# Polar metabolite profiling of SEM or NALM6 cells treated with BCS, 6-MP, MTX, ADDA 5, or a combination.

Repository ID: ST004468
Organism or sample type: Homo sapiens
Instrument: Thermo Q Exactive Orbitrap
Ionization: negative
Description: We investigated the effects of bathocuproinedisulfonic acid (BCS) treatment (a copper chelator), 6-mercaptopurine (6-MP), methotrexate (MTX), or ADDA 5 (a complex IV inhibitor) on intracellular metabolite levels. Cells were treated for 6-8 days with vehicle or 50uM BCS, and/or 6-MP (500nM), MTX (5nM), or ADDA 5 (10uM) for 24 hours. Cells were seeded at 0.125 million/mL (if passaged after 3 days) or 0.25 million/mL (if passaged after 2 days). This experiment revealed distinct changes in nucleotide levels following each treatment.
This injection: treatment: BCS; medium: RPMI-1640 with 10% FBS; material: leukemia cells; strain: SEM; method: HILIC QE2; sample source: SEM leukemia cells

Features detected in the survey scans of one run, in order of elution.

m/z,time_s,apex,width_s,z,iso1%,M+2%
156.956,1119,2.0e5,28,-,-,-
127.005,1119,2.0e5,9,-,-,-
242.945,1119,1.9e5,16,-,-,-
134.974,1119,1.9e5,32,-,-,-
70.313,1119,1.8e5,6,-,-,-
96.988,1120,2.2e6,36,-,-,-
844.726,1120,2.1e6,23,1,12,-
758.757,1120,1.9e6,22,-,-,-
336.900,1120,1.8e6,26,-,-,-
269.958,1120,1.7e6,29,-,-,-
82.975,1120,1.4e6,29,-,-,-
526.828,1120,1.2e6,22,1,9,-
309.951,1120,1.0e6,29,-,-,-
392.855,1120,8.5e5,25,-,-,-
237.932,1120,6.9e5,28,-,-,-
653.796,1120,4.2e5,17,-,-,-
220.919,1120,4.2e5,19,-,-,-
182.924,1120,4.0e5,32,-,-,-
82.973,1120,2.9e5,28,-,-,-
315.902,1120,2.6e5,4,-,-,-
527.330,1120,2.3e5,10,2,51,-
789.742,1120,2.2e5,7,3,112,-
567.831,1120,2.2e5,6,-,-,-
230.948,1120,1.9e5,7,-,-,-
667.284,1120,1.8e5,6,-,-,-
791.743,1122,2.6e6,20,1,16,-
453.850,1122,2.3e6,22,1,8,-
401.370,1122,1.9e6,25,-,-,-
877.711,1122,1.4e6,22,-,-,-
296.908,1122,1.1e6,28,-,-,-
480.853,1122,1.1e6,21,1,11,-
343.897,1122,8.7e5,26,-,-,-
256.927,1122,8.5e5,29,-,-,-
983.676,1122,7.5e5,17,-,-,-
270.929,1122,7.3e5,28,-,-,-
719.265,1122,7.2e5,20,2,96,-
845.228,1122,5.7e5,10,-,-,-
560.818,1122,4.0e5,18,-,-,-
79.865,1122,3.5e5,13,-,-,-
898.710,1122,3.2e5,7,-,-,-
